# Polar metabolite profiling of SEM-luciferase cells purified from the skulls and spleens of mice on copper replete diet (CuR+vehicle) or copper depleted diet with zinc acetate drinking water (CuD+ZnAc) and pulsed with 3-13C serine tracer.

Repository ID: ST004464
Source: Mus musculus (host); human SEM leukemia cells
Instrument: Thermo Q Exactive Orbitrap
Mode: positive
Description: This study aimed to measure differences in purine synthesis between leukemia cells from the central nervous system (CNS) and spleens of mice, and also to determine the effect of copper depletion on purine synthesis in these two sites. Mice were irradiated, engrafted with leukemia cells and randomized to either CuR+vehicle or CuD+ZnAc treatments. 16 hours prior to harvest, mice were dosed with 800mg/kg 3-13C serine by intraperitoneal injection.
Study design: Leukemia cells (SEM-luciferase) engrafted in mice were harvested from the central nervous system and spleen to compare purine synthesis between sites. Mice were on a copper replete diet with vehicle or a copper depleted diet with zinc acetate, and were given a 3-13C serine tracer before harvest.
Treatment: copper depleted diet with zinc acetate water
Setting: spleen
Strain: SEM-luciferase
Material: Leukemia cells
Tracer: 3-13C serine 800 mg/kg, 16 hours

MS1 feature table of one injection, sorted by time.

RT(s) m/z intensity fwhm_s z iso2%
942 167.106 7.3e4 46 - -
942 201.167 7.2e4 34 - -
943 163.147 7.1e4 99 - -
944 370.313 9.3e4 108 - -
944 212.126 8.0e4 160 - -
949 119.085 2.5e5 22 - -
950 714.611 2.1e5 7 - -
950 714.694 1.1e5 11 - -
950 118.081 9.9e4 87 - -
950 621.661 9.0e4 20 - -
950 262.880 8.3e4 106 - -
950 169.085 7.6e4 130 - -
951 366.281 8.3e4 203 - -
954 621.535 8.5e4 18 - -
954 238.085 8.2e4 116 - -
954 165.067 8.0e4 18 - -
954 356.263 7.2e4 132 - -
956 621.160 1.5e5 19 - -
956 798.967 1.2e5 24 - -
957 415.367 9.9e4 82 - -
959 171.076 7.2e4 105 - -
963 709.615 8.8e4 12 - -
964 709.902 2.5e5 34 - -
964 399.373 1.1e5 95 - -
964 202.143 7.4e4 53 - -
964 181.060 7.2e4 12 - -
965 227.125 7.2e4 84 - -
966 119.085 2.6e5 14 - -
966 258.103 2.3e5 6 - -
966 714.862 1.3e5 33 - -
966 710.475 1.2e5 59 - -
966 172.115 8.0e4 70 - -
969 137.096 7.6e4 121 - -
970 397.357 9.6e4 82 - -
971 828.393 1.4e5 47 - -
971 714.694 1.1e5 13 - -
971 274.249 9.9e4 81 - -
971 621.160 9.7e4 25 - -
971 229.175 7.7e4 136 - -
971 121.101 7.5e4 27 - -
971 301.273 7.3e4 150 - -
971 283.069 7.3e4 85 - -
971 184.169 7.0e4 11 - -
972 324.203 4.2e5 82 - -
972 296.034 3.0e5 67 - -
972 383.380 2.4e5 55 1 -
972 310.099 1.2e5 64 - -
972 106.086 1.0e5 113 - -
972 310.299 8.9e4 78 - -
972 194.080 7.1e4 28 - -
972 277.170 7.1e4 44 - -
974 431.359 4.5e5 88 - -
974 710.188 2.5e5 15 - -
974 436.317 2.1e5 80 - -
974 339.248 2.0e5 61 - -
974 158.081 1.1e5 115 - -
974 340.196 1.0e5 81 - -
974 200.091 8.2e4 67 - -
974 240.155 8.0e4 118 - -
974 184.096 7.7e4 119 - -
974 224.089 7.7e4 80 - -
974 254.205 7.5e4 104 - -
974 461.181 7.2e4 38 - -
974 252.117 7.2e4 8 - -
975 302.221 9.0e4 59 - -
975 180.894 7.4e4 118 - -
975 350.289 7.2e4 150 - -
975 577.380 7.0e4 22 - -
976 284.187 1.3e5 72 - -
976 127.072 9.6e4 106 - -
976 143.081 7.6e4 149 - -
977 258.199 8.4e4 74 - -
977 325.207 8.2e4 78 - -
977 196.132 7.5e4 164 - -
978 273.246 5.4e5 78 - -
978 432.363 1.3e5 78 - -
978 210.074 9.4e4 104 - -
978 245.217 8.4e4 35 - -
978 254.169 7.5e4 68 - -
978 183.101 7.3e4 53 - -
978 225.193 7.1e4 16 - -
979 289.239 2.9e5 74 - -
979 621.285 1.8e5 53 - -
979 330.250 1.4e5 71 - -
979 217.188 9.7e4 87 - -
979 183.039 9.1e4 93 - -
979 351.921 8.5e4 90 - -
979 123.116 7.5e4 71 - -
979 166.049 7.5e4 60 - -
979 208.095 7.4e4 111 - -
979 340.332 7.2e4 25 - -
981 260.178 8.1e4 115 - -
982 617.914 1.0e5 15 - -
982 114.127 7.3e4 28 - -
983 316.271 9.5e4 86 - -
983 285.197 7.7e4 134 - -
984 828.059 1.6e5 26 - -
984 294.106 9.4e4 114 - -
984 202.107 7.9e4 37 - -
984 183.137 7.4e4 91 - -
984 238.139 7.0e4 81 - -
985 710.045 3.1e5 44 - -
985 247.082 1.4e5 75 - -
985 464.345 8.4e4 88 - -
985 144.174 8.0e4 128 - -
985 238.103 7.1e4 21 - -
986 828.226 1.3e5 29 - -
986 621.661 9.9e4 18 - -
986 146.092 8.8e4 63 - -
986 236.160 7.0e4 9 - -
988 714.777 8.4e4 21 - -
988 424.341 7.9e4 18 - -
988 375.918 7.1e4 73 - -
989 176.102 4.4e5 32 - -
989 119.085 2.2e5 11 - -
990 827.891 1.8e5 8 - -
990 324.276 7.6e4 158 - -
992 709.615 1.2e5 19 - -
996 119.085 2.3e5 11 - -
998 621.536 8.9e4 44 - -
1010 164.102 1.6e5 106 - -
1020 179.034 1.6e5 32 - -
1020 181.033 7.3e4 34 - -
1025 119.085 2.4e5 25 - -
1025 163.071 8.1e4 32 - -
